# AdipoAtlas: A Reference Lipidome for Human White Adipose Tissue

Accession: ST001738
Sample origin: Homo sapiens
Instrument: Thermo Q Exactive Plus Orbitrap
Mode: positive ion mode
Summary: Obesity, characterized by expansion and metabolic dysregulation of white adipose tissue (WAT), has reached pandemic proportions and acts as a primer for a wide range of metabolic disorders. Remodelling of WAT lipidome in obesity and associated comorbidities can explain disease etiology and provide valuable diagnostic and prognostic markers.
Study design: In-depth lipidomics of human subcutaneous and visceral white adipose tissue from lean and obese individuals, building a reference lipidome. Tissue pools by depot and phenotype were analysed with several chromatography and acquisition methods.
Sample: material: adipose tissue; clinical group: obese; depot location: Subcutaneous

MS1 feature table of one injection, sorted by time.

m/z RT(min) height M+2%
103.956 49.17 7.9e7 -
105.954 49.17 3.4e7 -
103.956 49.18 6.8e7 -
105.954 49.21 3.3e7 -
118.065 49.22 2.2e6 -
103.956 49.24 7.7e7 48
141.001 49.25 6.5e6 -
103.956 49.26 7.8e7 45
214.095 49.26 2.0e6 -
100.076 49.27 4.4e6 -
118.087 49.31 2.9e6 -
103.956 49.33 7.6e7 -
105.954 49.33 3.5e7 -
215.089 49.33 2.2e6 -
121.966 49.34 2.0e7 -
133.960 49.34 4.7e6 -
103.132 49.35 1.4e7 -
147.984 49.35 6.7e6 -
166.011 49.37 7.0e6 -
103.956 49.40 7.2e7 45
131.962 49.40 8.2e6 -
103.956 49.43 7.1e7 -
123.965 49.46 8.5e6 -
121.966 49.48 1.7e7 -
125.987 49.48 3.4e6 -
147.984 49.49 6.3e6 -
118.065 49.49 2.3e6 -
158.027 49.49 2.2e7 1
144.979 49.50 2.5e6 -
141.001 49.51 7.1e6 -
214.084 49.51 2.4e6 -
215.089 49.52 2.0e6 -
103.956 49.53 7.0e7 -
103.132 49.53 1.4e7 -
214.095 49.53 1.9e6 -
147.984 49.55 5.6e6 -
105.954 49.56 2.7e7 -
118.065 49.56 2.3e6 -
145.986 49.57 1.2e7 -
166.011 49.57 7.1e6 -
118.087 49.57 3.1e6 -
147.984 49.58 5.5e6 -
133.960 49.59 3.5e6 -
103.956 49.60 6.8e7 -
105.954 49.60 3.0e7 -
145.986 49.60 1.2e7 -
158.027 49.61 1.9e7 -
125.987 49.61 2.9e6 -
103.956 49.62 6.3e7 -
105.954 49.62 2.9e7 -
131.962 49.62 7.1e6 -
166.011 49.62 6.2e6 -
105.954 49.64 2.7e7 -
158.027 49.64 2.0e7 -
118.065 49.66 1.9e6 -
105.954 49.67 2.8e7 -
145.980 49.67 2.1e6 -
215.089 49.67 2.0e6 -
131.962 49.69 7.1e6 -
103.956 49.72 6.0e7 45
118.065 49.73 2.1e6 -
105.954 49.76 2.8e7 -
118.087 49.76 2.7e6 -
215.089 49.76 2.1e6 -
158.027 49.77 2.0e7 -
133.960 49.77 3.2e6 -
103.956 49.79 5.6e7 -
166.011 49.80 5.5e6 -
118.065 49.81 2.3e6 -
146.980 49.81 1.1e8 -
103.956 49.81 5.6e7 -
121.966 49.81 1.4e7 -
100.076 49.81 4.1e6 -
158.027 49.82 2.1e7 -
146.980 49.85 1.1e8 -
105.954 49.87 2.5e7 -
133.960 49.87 2.8e6 -
146.980 49.88 9.6e7 -
131.962 49.88 6.0e6 -
214.084 49.88 1.9e6 -
105.954 49.89 2.3e7 -
158.027 49.89 2.0e7 -
215.089 49.91 1.9e6 -
103.956 49.98 5.2e7 -
158.027 50.00 1.9e7 -
133.960 50.00 2.9e6 -
131.962 50.01 5.8e6 -
103.956 50.06 5.0e7 -
158.027 50.06 1.8e7 -
118.087 50.08 3.0e6 -
105.954 50.10 2.3e7 -
103.956 50.11 5.1e7 -
131.962 50.11 5.4e6 -
146.980 50.13 9.3e7 -
103.956 50.13 4.7e7 -
100.076 50.13 4.2e6 -
158.027 50.13 2.0e7 -
118.087 50.14 2.9e6 -
103.956 50.15 4.5e7 -
147.984 50.17 3.8e6 -
100.076 50.18 4.5e6 -
214.084 50.19 2.1e6 -
158.027 50.19 2.1e7 5
141.001 50.19 7.0e6 -
103.956 50.20 4.5e7 -
105.954 50.21 2.0e7 -
146.980 50.25 8.6e7 -
103.956 50.25 4.7e7 46
145.986 50.25 8.3e6 -
166.011 50.25 4.8e6 -
158.027 50.26 2.0e7 -
199.189 50.27 2.0e6 -
103.956 50.29 4.0e7 -
103.956 50.32 4.2e7 -
121.966 50.32 1.1e7 -
146.980 50.32 8.2e7 -
118.087 50.32 3.0e6 -
133.960 50.32 2.4e6 -
131.962 50.33 5.1e6 -
103.956 50.34 4.3e7 -
105.954 50.34 1.7e7 -
100.076 50.34 4.0e6 -
118.087 50.35 2.7e6 -
147.984 50.37 3.6e6 -
103.132 50.38 1.4e7 -
100.076 50.38 4.0e6 -
158.027 50.40 2.1e7 -
103.956 50.41 4.0e7 -
147.984 50.42 3.6e6 -
105.954 50.44 1.7e7 -
121.966 50.46 9.9e6 -
118.065 50.46 2.1e6 -
103.956 50.47 3.8e7 -
131.962 50.47 4.5e6 -
158.027 50.49 2.2e7 -
118.087 50.50 3.0e6 -
215.089 50.50 2.3e6 -
105.954 50.51 1.8e7 -
103.132 50.51 1.4e7 -
133.960 50.51 2.2e6 -
214.084 50.51 2.0e6 -
147.984 50.52 3.7e6 -
118.065 50.54 2.1e6 -
103.956 50.57 3.5e7 -
100.076 50.57 4.1e6 -
214.084 50.57 1.9e6 -
158.027 50.58 1.9e7 -
105.954 50.58 1.5e7 -
131.962 50.59 4.3e6 -
146.980 50.60 7.0e7 -
118.087 50.60 2.9e6 -
103.956 50.61 3.7e7 48
145.986 50.63 7.3e6 -
147.984 50.63 3.4e6 -
166.011 50.64 4.0e6 -
215.089 50.65 2.0e6 -
164.013 50.67 5.9e6 -
103.956 50.68 3.3e7 -
214.085 50.70 1.9e6 -
146.980 50.71 6.7e7 -
118.087 50.71 3.0e6 -
166.011 50.74 3.2e6 -
131.962 50.75 3.8e6 -
158.027 50.76 2.0e7 5
103.956 50.78 3.3e7 -
215.089 50.79 1.9e6 -
103.132 50.80 1.4e7 -
164.013 50.82 7.6e6 -
166.011 50.82 3.4e6 -
118.065 50.82 2.3e6 -
103.956 50.83 3.1e7 -
103.956 50.88 3.3e7 -
215.089 50.89 2.1e6 -
166.011 50.90 2.9e6 -
147.984 50.90 2.7e6 -
118.087 50.91 3.0e6 -
105.954 50.92 1.5e7 -
145.986 50.96 5.2e6 -
103.956 50.97 3.2e7 -
158.027 50.97 2.2e7 -
105.954 50.97 1.4e7 -
216.086 50.97 1.3e7 -
141.001 50.97 6.7e6 -
215.089 50.97 2.0e6 -
146.980 50.99 5.9e7 -
118.087 50.99 2.9e6 -
146.980 51.01 5.8e7 -
158.027 51.02 2.1e7 -
103.132 51.02 1.4e7 -
118.087 51.02 2.7e6 -
214.095 51.02 2.0e6 -
158.027 51.06 1.9e7 -
105.954 51.07 1.4e7 -
118.087 51.07 2.9e6 -
164.013 51.08 6.0e6 -
103.956 51.08 2.9e7 -
103.956 51.11 3.0e7 -
214.084 51.11 2.1e6 -
121.966 51.13 7.3e6 -
158.027 51.14 1.9e7 6
118.087 51.15 3.2e6 -
146.980 51.17 5.4e7 -
166.011 51.17 2.7e6 -
105.954 51.18 1.3e7 -
215.089 51.19 2.3e6 -
103.956 51.20 2.7e7 -
158.027 51.21 2.1e7 -
103.956 51.23 2.7e7 -
103.956 51.26 2.8e7 -
118.087 51.26 2.9e6 -
164.013 51.28 4.2e6 -
123.965 51.29 3.4e6 -
105.954 51.32 1.2e7 -
214.084 51.32 2.0e6 -
199.189 51.33 2.0e6 -
146.980 51.35 5.1e7 -
164.013 51.35 5.6e6 -
145.985 51.35 4.4e6 -
215.089 51.36 2.0e6 -
145.986 51.37 4.7e6 -
158.027 51.39 2.1e7 -
103.956 51.40 2.7e7 -
141.001 51.40 7.0e6 -
214.084 51.40 2.0e6 -
144.982 51.43 1.0e8 -
105.954 51.43 1.2e7 -
158.027 51.46 2.4e7 -
141.001 51.46 6.9e6 -
100.076 51.47 4.1e6 -
118.065 51.47 2.2e6 -
164.013 51.48 5.4e6 -
121.967 51.49 6.1e6 -
123.965 51.49 2.8e6 -
103.132 51.51 1.3e7 -
145.986 51.53 4.4e6 -
103.956 51.54 2.4e7 -
144.982 51.55 1.0e8 47
145.986 51.56 4.6e6 -
103.956 51.57 2.2e7 -
103.956 51.59 2.4e7 -
158.027 51.59 2.1e7 -
105.954 51.59 1.2e7 -
131.962 51.59 2.9e6 -
144.982 51.60 9.3e7 -
105.954 51.63 1.0e7 -
214.084 51.63 2.0e6 -
118.087 51.64 2.9e6 -
158.027 51.65 2.1e7 -
105.954 51.66 1.1e7 -
141.001 51.66 7.0e6 -
123.965 51.67 2.7e6 -
144.982 51.68 9.7e7 45
103.956 51.68 2.3e7 -
164.013 51.71 4.6e6 -
144.982 51.73 8.9e7 -
118.087 51.73 3.3e6 -
103.956 51.74 2.2e7 -
147.984 51.74 2.0e6 -
145.986 51.76 4.2e6 -
123.965 51.76 2.7e6 -
146.980 51.77 4.1e7 -
100.076 51.77 3.9e6 -
105.954 51.79 1.0e7 -
214.084 51.79 2.0e6 -
103.956 51.79 2.2e7 -
215.089 51.81 2.0e6 -
144.982 51.83 8.8e7 -
103.956 51.83 2.3e7 -
105.954 51.83 1.1e7 -
141.001 51.83 7.0e6 -
146.980 51.84 4.0e7 -
100.076 51.86 4.0e6 -
214.084 51.87 2.0e6 -
147.984 51.87 1.9e6 -
144.982 51.89 8.8e7 -
147.984 51.89 2.0e6 -
146.980 51.92 3.7e7 -
164.013 51.92 4.8e6 -
103.956 51.93 2.1e7 -
215.089 51.93 1.9e6 -
121.966 51.94 5.4e6 -
145.986 51.96 3.8e6 -
145.986 51.98 4.0e6 -
164.013 51.99 3.5e6 -
144.982 52.00 8.2e7 -
103.956 52.00 2.1e7 -
103.132 52.01 1.4e7 -
146.980 52.03 3.8e7 -
118.065 52.03 2.4e6 -
144.982 52.08 8.0e7 -
103.956 52.10 1.9e7 -
158.027 52.11 2.1e7 -
118.087 52.11 2.8e6 -
144.982 52.17 7.7e7 -
214.084 52.17 1.9e6 -
103.956 52.17 1.9e7 -
141.001 52.17 6.9e6 -
103.956 52.18 1.8e7 -
100.076 52.18 4.1e6 -
118.087 52.18 3.0e6 -
146.980 52.19 3.6e7 -
144.982 52.23 7.5e7 -
103.132 52.25 1.4e7 -
158.027 52.26 2.1e7 -
215.089 52.26 2.0e6 -
118.087 52.27 3.0e6 -
105.954 52.28 7.9e6 -
103.132 52.29 1.4e7 -
214.085 52.29 1.9e6 -
100.076 52.31 4.0e6 -
146.980 52.32 3.6e7 -
118.065 52.32 2.2e6 -
105.954 52.33 8.3e6 -
158.027 52.36 2.1e7 -
215.089 52.37 2.2e6 -
144.982 52.38 7.1e7 -
105.954 52.39 8.2e6 -
103.956 52.40 1.8e7 -
144.982 52.43 7.4e7 48
131.962 52.43 2.0e6 -
214.085 52.43 1.9e6 -
105.954 52.43 8.3e6 -
158.027 52.45 2.0e7 -
164.013 52.48 3.7e6 -
105.954 52.50 7.6e6 -
164.013 52.51 3.5e6 -
118.087 52.51 3.1e6 -
146.980 52.52 3.4e7 -
103.956 52.52 1.8e7 -
145.986 52.52 3.2e6 -
105.954 52.54 7.9e6 -
141.001 52.55 6.4e6 -
118.087 52.59 3.1e6 -
144.982 52.62 7.1e7 -
141.001 52.62 6.9e6 -
144.982 52.67 6.9e7 -
103.956 52.68 1.7e7 -
164.013 52.68 3.7e6 -
118.087 52.68 3.1e6 -
146.981 52.69 3.1e7 -
123.965 52.69 2.1e6 -
103.956 52.70 1.6e7 -
105.954 52.71 7.3e6 -
100.076 52.73 4.1e6 -
215.089 52.74 1.9e6 -
146.980 52.76 3.1e7 -
105.954 52.77 7.2e6 -
164.013 52.79 3.2e6 -
103.956 52.80 1.6e7 -
141.001 52.81 6.6e6 -
214.084 52.82 2.1e6 -
158.027 52.83 2.1e7 -
118.087 52.83 3.1e6 -
144.982 52.85 6.4e7 -
215.089 52.86 1.9e6 -
158.027 52.87 2.0e7 -
103.956 52.88 1.6e7 -
103.132 52.89 1.4e7 -
118.087 52.89 2.9e6 -
123.965 52.89 2.0e6 -
144.982 52.92 6.5e7 45
105.954 52.92 7.1e6 -
164.013 52.94 3.4e6 -
146.980 52.94 2.9e7 -
118.087 52.97 3.4e6 -
164.013 52.97 3.1e6 -
158.027 53.00 2.0e7 -
105.954 53.00 7.0e6 -
145.986 53.00 3.1e6 -
214.095 53.00 2.2e6 -
215.089 53.00 2.0e6 5
123.965 53.01 1.9e6 -
214.084 53.02 1.9e6 -
118.087 53.03 3.2e6 -
164.013 53.03 2.6e6 -
105.954 53.06 7.1e6 -
144.982 53.06 6.3e7 -
164.013 53.06 3.3e6 -
144.982 53.08 5.4e7 -
214.084 53.08 2.1e6 -
118.065 53.11 2.3e6 -
141.001 53.13 6.3e6 -
121.966 53.13 3.7e6 -
145.986 53.13 2.5e6 -
214.084 53.14 2.0e6 -
158.027 53.15 2.1e7 -
103.956 53.18 1.5e7 -
105.954 53.18 6.7e6 -
144.982 53.19 6.0e7 -
164.013 53.19 3.0e6 -
146.980 53.22 2.9e7 -
164.013 53.24 2.8e6 -
100.076 53.25 4.1e6 -
121.966 53.25 3.7e6 -
145.986 53.25 3.0e6 -
158.027 53.26 2.0e7 -
215.089 53.26 1.9e6 -
144.982 53.28 5.9e7 -
118.087 53.28 2.9e6 -
118.065 53.28 2.1e6 -
